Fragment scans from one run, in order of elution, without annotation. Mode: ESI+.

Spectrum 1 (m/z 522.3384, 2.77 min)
87.0441:34 89.0598:465 133.0856:466 134.0892:32 177.1118:196 221.1373:72 265.1645:36 309.1909:26 459.2797:32 503.3065:999 504.3091:217 505.3111:49 520.3327:899 522.3397:49

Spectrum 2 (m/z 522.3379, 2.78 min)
87.0438:32 89.0596:468 133.0855:496 134.0892:33 177.1114:230 221.1377:66 265.1636:45 309.1898:37 459.2796:29 503.3058:999 504.3087:211 505.3110:47 520.3323:939 522.3378:53

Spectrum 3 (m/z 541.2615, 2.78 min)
129.1038:10 228.8487:17 292.1165:9 369.9639:9 405.4974:11 448.1953:10 464.1642:10 481.2624:11 492.0204:10 497.2304:11 503.8986:9 513.6185:12 539.2673:243 541.2621:999

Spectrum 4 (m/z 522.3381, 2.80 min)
87.0440:27 89.0596:375 133.0856:436 134.0889:29 177.1114:207 221.1377:72 265.1636:36 309.1894:32 459.2797:33 503.3058:999 504.3092:204 505.3097:50 520.3326:937 522.3381:48

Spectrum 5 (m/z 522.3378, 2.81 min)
89.0598:440 131.0703:29 133.0856:461 134.0894:34 177.1118:183 221.1377:62 265.1637:29 309.1888:30 459.2818:30 503.3061:999 504.3088:201 505.3120:49 520.3328:935 522.3396:48

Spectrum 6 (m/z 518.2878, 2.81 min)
87.0443:31 89.0598:352 103.0379:22 131.0703:18 133.0855:425 134.0907:23 177.1116:185 221.1377:50 265.1642:37 309.1909:27 415.2549:19 459.2790:23 503.3059:999 504.3084:157

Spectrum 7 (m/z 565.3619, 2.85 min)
87.0440:37 89.0596:436 131.0697:26 133.0856:453 134.0884:33 177.1118:224 221.1379:75 265.1641:44 309.1902:31 503.3052:27 547.3322:999 548.3355:267 549.3376:58 565.3621:428

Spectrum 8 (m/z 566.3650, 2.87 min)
87.0440:31 89.0598:291 133.0854:315 134.0891:21 177.1119:152 221.1377:55 265.1644:34 309.1906:27 503.3057:20 547.3321:702 548.3351:174 549.3372:40 564.3588:999 566.3649:63

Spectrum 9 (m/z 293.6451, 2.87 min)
145.0149:160 161.0655:247 163.0289:349 183.0785:143 189.0430:170 196.0861:160 205.0972:164 207.0522:490 227.1042:313 233.0690:283 249.1178:282 251.0798:436 271.1306:999 277.0949:330

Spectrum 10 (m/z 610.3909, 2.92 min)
87.0441:27 89.0598:226 131.0700:15 133.0856:262 134.0895:18 177.1115:110 221.1377:36 265.1640:21 309.1895:14 591.3586:462 592.3617:136 593.3635:30 608.3853:999 610.3912:74

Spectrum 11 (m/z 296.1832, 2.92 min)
80.0550:199 87.0455:78 89.0598:999 102.0678:353 107.0719:55 111.0712:62 124.0783:207 133.0853:647 134.0897:125 146.0924:192 155.0973:171 177.1126:395 199.1213:74 221.1376:99

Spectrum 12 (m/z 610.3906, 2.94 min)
87.0437:21 89.0597:225 133.0854:245 134.0890:18 177.1113:106 221.1381:34 265.1635:21 309.1895:16 353.2160:13 591.3589:469 592.3616:132 593.3644:27 608.3854:999 610.3897:70

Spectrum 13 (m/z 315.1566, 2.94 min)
89.0596:105 133.0845:37 163.0268:34 166.0920:42 177.1093:29 189.0427:32 207.0518:82 218.0965:29 233.0704:53 251.0801:61 271.1284:37 277.0945:55 293.1430:77 315.1569:999

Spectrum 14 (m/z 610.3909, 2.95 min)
87.0435:22 89.0596:195 131.0706:16 133.0855:212 134.0889:16 175.0962:14 177.1120:105 221.1373:31 265.1639:17 591.3583:443 592.3622:124 593.3652:30 608.3849:999 610.3905:63

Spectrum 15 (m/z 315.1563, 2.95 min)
89.0602:79 133.0849:72 144.0786:28 177.1115:30 188.1047:47 196.0857:49 207.0566:56 218.0976:37 233.0695:81 240.1124:35 251.0805:64 277.0979:76 293.1444:171 315.1568:999

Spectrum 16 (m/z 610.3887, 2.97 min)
87.0447:27 89.0597:280 90.0629:18 131.0692:19 133.0855:280 177.1119:105 221.1372:22 265.1645:19 309.1900:20 591.3589:442 592.3634:106 593.3635:27 608.3845:999 610.3904:65

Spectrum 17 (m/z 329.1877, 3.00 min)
89.0598:999 102.0701:77 122.0642:57 133.0867:526 134.0866:43 144.0777:275 155.0992:59 166.0912:255 175.0961:44 177.1122:195 188.1007:69 221.1375:69 261.1302:50 329.1845:139

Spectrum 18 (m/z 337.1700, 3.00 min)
89.0598:333 133.0856:183 144.0771:76 166.0889:99 177.1131:113 188.1044:87 232.1294:58 233.0699:55 251.0807:47 277.0952:68 315.1555:103 315.6587:48 329.1862:58 337.1700:999

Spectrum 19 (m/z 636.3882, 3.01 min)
87.0449:147 89.0595:961 131.0682:67 133.0857:999 134.0891:64 175.0952:62 177.1113:563 221.1367:198 265.1657:120 309.1895:86 353.2177:72 371.2246:54 397.2417:60 636.3885:413

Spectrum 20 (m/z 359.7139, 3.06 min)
89.0598:999 133.0852:709 134.0895:98 144.0772:269 166.0892:283 177.1112:333 188.1034:381 207.0566:92 210.1182:246 221.1384:129 337.1722:100 340.7081:150 351.2034:444 351.7023:100

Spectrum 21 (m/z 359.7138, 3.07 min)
89.0599:999 133.0854:602 144.0766:338 166.0903:295 177.1119:237 188.1026:296 210.1163:136 221.1392:116 232.1279:84 254.1438:121 337.1739:86 340.7108:108 351.2011:268 351.7007:113

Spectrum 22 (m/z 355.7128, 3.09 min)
80.0543:91 89.0598:999 124.0807:109 133.0853:844 155.0974:239 177.1116:619 195.1221:73 199.1254:411 221.1387:329 243.1509:286 318.1964:101 340.2096:942 340.7089:230 348.7237:138

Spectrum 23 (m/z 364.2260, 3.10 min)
80.0562:82 89.0586:474 103.0416:120 124.0813:95 133.0855:360 144.0680:53 155.0991:66 177.1118:130 191.0869:47 230.1525:49 283.1703:41 358.1819:42 362.1928:999 362.6953:370

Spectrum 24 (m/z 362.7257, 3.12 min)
80.0545:126 87.0449:70 89.0598:999 102.0680:211 124.0800:148 133.0854:877 134.0899:63 146.0932:117 155.0998:195 164.1048:61 168.1074:57 177.1108:423 199.1256:117 221.1389:102

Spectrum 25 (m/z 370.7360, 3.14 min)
80.0549:98 89.0599:999 102.0682:88 124.0800:121 133.0856:945 146.0950:101 155.0982:225 177.1116:659 199.1259:207 221.1389:249 243.1520:78 265.1645:90 362.2225:210 362.7270:52

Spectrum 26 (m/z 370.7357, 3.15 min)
80.0546:177 87.0453:110 89.0599:999 102.0688:187 124.0804:145 133.0855:903 146.0948:63 155.0986:296 164.1028:72 177.1120:572 199.1267:163 221.1393:278 265.1660:74 362.2226:161

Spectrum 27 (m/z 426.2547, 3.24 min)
89.0595:999 124.0785:118 133.0847:841 134.0883:127 144.0780:323 166.0902:283 177.1120:433 188.1030:440 210.1161:323 232.1287:270 254.1399:129 406.7464:145 417.2407:590 417.7455:298

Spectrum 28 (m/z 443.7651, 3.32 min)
89.0590:538 131.0699:188 133.0858:813 177.1104:999 191.0903:134 199.1283:416 221.1431:225 239.1542:152 243.1492:225 309.1898:175 331.1825:139 428.2614:270 436.7782:234 437.2744:145

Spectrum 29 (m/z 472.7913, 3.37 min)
80.0542:168 87.0450:294 89.0596:999 102.0658:226 124.0815:145 133.0867:834 134.0882:98 155.0978:306 168.1061:96 177.1111:671 199.1239:235 221.1382:276 243.1478:120 265.1622:101

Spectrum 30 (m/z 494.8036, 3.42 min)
80.0546:128 89.0594:822 102.0690:127 124.0803:153 131.0676:78 133.0851:999 146.0939:134 155.0983:255 177.1115:716 199.1237:146 200.1314:78 221.1390:318 243.1533:69 491.7857:66

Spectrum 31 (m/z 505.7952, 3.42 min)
89.0596:999 90.0636:94 133.0853:854 134.0899:147 144.0769:166 146.0950:93 155.1016:112 166.0904:102 177.1115:356 199.1265:133 221.1361:281 243.1522:194 265.1643:117 494.8055:115

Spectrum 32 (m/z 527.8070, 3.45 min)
87.0461:87 89.0594:999 90.0638:96 131.0711:71 133.0855:837 155.1001:181 177.1119:563 199.1253:230 210.1138:79 221.1378:378 232.1314:90 243.1526:131 265.1646:97 516.8212:68

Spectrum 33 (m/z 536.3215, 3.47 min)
80.0548:110 87.0453:125 89.0598:804 102.0674:109 124.0796:128 133.0855:999 144.0767:113 155.0987:182 177.1117:708 199.1252:270 221.1394:353 243.1508:177 524.8282:155 527.3083:248

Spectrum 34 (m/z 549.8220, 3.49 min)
87.0457:77 89.0599:999 117.0925:76 124.0807:111 133.0857:979 177.1107:460 188.1039:143 199.1243:114 221.1390:310 254.1417:96 265.1654:92 309.1896:80 538.3259:115 546.8457:105

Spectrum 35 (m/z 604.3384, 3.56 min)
89.0598:478 133.0871:509 144.0771:164 166.0895:112 177.1115:194 221.1395:180 232.1302:112 593.3475:438 593.8513:316 594.3473:97 601.3276:149 601.8560:656 602.3616:600 604.3394:999

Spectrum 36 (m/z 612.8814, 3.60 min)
89.0595:999 124.0833:149 133.0858:845 144.0773:83 155.0979:127 177.1111:530 188.1013:90 199.1236:143 221.1367:214 243.1530:165 265.1614:146 317.7046:98 604.3659:129 612.8834:250

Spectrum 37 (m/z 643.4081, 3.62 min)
87.0459:75 89.0594:485 133.0856:638 144.0774:76 155.1007:80 177.1113:342 221.1359:98 243.1522:102 634.8971:568 635.3940:534 635.8914:169 637.3695:182 637.8759:95 643.4103:999

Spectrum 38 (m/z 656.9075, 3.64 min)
80.0555:125 87.0450:170 89.0591:926 124.0830:111 133.0856:999 155.0990:94 177.1124:605 199.1244:111 221.1385:279 243.1515:151 276.1639:99 295.6911:138 648.3901:99 656.9095:337

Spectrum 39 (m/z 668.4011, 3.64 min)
80.0553:94 89.0599:802 124.0808:115 133.0858:999 134.0882:119 177.1124:435 221.1389:160 656.9084:550 657.4063:368 657.9111:172 665.4224:932 665.9237:544 666.4247:273 668.4024:353

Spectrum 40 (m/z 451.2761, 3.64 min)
89.0601:999 102.0679:164 133.0858:771 144.0767:375 155.0984:158 166.0901:348 177.1128:431 188.1025:229 199.1261:201 221.1383:241 232.1284:211 254.1431:174 265.1696:113 430.3318:99

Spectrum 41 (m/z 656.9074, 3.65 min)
89.0594:898 124.0793:181 131.0687:175 133.0851:999 177.1113:754 188.1013:165 199.1286:227 221.1379:477 232.1328:155 243.1533:176 265.1641:209 295.6905:229 339.7168:185 656.9104:342

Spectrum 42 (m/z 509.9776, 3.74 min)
89.0598:866 124.0821:165 133.0854:999 144.0765:169 146.0937:187 166.0889:247 177.1104:592 188.1014:230 210.1167:217 221.1376:412 232.1283:178 243.1514:157 254.1433:206 265.1647:167

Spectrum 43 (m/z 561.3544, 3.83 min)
87.0455:167 89.0598:999 102.0672:149 133.0853:907 144.0784:134 166.0916:118 177.1119:699 188.1013:146 199.1254:161 210.1169:113 221.1392:448 232.1278:111 243.1518:140 265.1649:187

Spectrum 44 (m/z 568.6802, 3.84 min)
89.0597:779 102.0678:141 124.0810:148 133.0856:999 146.0927:109 155.0986:131 177.1113:550 188.1026:102 199.1254:162 210.1162:107 221.1387:307 243.1521:159 265.1682:123 563.0056:109

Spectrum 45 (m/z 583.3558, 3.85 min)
89.0597:971 124.0803:184 133.0853:999 155.0995:179 166.0905:157 177.1116:585 199.1261:151 221.1379:257 232.1289:135 243.1522:167 265.1629:139 576.0316:138 578.0164:142 583.3636:143

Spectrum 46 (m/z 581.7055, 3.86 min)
80.0547:115 87.0454:148 89.0598:959 102.0676:172 124.0807:155 133.0853:999 146.0928:97 155.0989:253 166.0899:120 177.1117:620 199.1246:243 221.1384:336 243.1525:181 265.1661:132

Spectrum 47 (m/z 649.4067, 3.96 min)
80.0548:117 87.0417:121 89.0596:750 102.0680:142 124.0816:165 133.0854:999 144.0769:104 155.0984:194 166.0903:92 177.1116:628 199.1247:171 221.1378:330 243.1511:138 265.1648:127

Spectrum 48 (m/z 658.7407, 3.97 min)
89.0601:873 124.0809:152 133.0856:999 144.0771:136 155.0986:166 177.1119:617 199.1261:303 221.1377:334 243.1500:252 265.1663:146 651.0620:127 651.3968:157 656.7396:203 657.0715:214

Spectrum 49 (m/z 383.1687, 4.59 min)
80.9492:79 87.0036:89 167.0193:160 178.0752:73 193.1211:102 205.1951:81 236.0675:81 272.9991:139 323.1428:252 341.1606:84 347.9110:107 355.9622:113 381.1892:194 383.1704:999

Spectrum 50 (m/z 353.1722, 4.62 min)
85.1048:125 124.0826:71 128.0683:76 149.0079:64 158.0574:71 189.1257:71 227.1796:61 263.0148:101 280.1697:76 304.1451:81 334.3150:81 341.0458:98 351.1962:98 353.1715:999

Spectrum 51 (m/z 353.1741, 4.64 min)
115.0368:70 215.1411:60 225.0470:76 238.1014:52 241.1018:62 258.9038:50 259.0333:124 262.1325:96 294.0012:58 309.9421:100 311.9392:100 318.9540:56 351.2092:82 353.1706:999

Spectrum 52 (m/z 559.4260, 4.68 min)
87.0406:216 89.0581:592 117.0909:953 133.0851:999 144.0771:259 168.1118:318 175.1348:820 177.1117:481 199.1181:219 233.1743:299 291.2159:259 393.2014:210 541.3958:848 542.3957:429

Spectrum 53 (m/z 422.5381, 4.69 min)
112.9903:693 131.0015:999 172.9536:386 177.1292:373 246.9241:426 290.1657:413 308.9377:466 311.9434:653 341.2545:426 365.0939:386 376.4402:453 377.0213:893 388.1346:440 393.9787:533

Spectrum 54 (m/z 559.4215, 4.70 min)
80.0533:267 89.0608:820 90.0628:283 117.0906:999 133.0884:553 175.1328:601 177.1174:287 188.1029:318 221.1408:362 233.1722:354 283.1683:271 541.3920:557 542.3956:434 559.4203:330

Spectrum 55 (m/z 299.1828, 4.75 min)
79.0527:77 121.1039:66 124.0067:72 127.1081:79 152.0123:77 161.1311:88 177.1664:72 179.1400:66 253.1099:61 277.0134:61 279.2369:110 280.2329:96 287.0351:61 299.1826:999

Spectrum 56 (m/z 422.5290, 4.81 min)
89.0629:304 109.1007:321 121.0074:261 140.0355:304 149.0116:999 222.9412:339 252.9318:261 333.0444:261 351.4259:243 366.1657:261 375.1929:261 377.0138:356 379.0220:330 384.9345:252

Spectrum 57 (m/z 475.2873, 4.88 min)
81.0708:50 124.0806:51 261.9980:55 347.2383:61 381.7019:51 395.0172:51 418.0020:79 438.1775:55 452.1825:65 455.3171:58 465.4844:102 473.2406:85 473.3344:51 475.2852:999

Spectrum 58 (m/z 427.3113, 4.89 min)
90.0647:30 117.0864:45 126.9612:32 139.1117:35 171.1374:999 172.1384:124 173.1437:57 177.1104:60 205.2007:31 332.9906:31 353.0472:41 381.0215:34 409.2736:185 424.3317:30

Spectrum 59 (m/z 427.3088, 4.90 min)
133.0862:212 136.9924:93 149.0129:111 161.0894:93 171.0824:114 171.1362:999 172.1347:168 295.0248:96 303.9291:99 306.9763:93 375.2452:96 409.2796:260 410.2780:129 425.2144:96

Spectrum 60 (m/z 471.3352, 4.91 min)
89.0586:50 133.0826:32 147.1184:21 171.1378:999 172.1408:101 235.1989:21 267.1640:24 349.2048:21 447.1584:23 453.3036:203 454.3021:41 455.3067:27 469.1523:21 469.2173:39

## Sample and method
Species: Homo sapiens
MS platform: maXis impact HD
This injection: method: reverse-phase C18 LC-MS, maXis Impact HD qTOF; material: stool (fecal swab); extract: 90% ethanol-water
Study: American Gut Phase 1 - Metabolomics
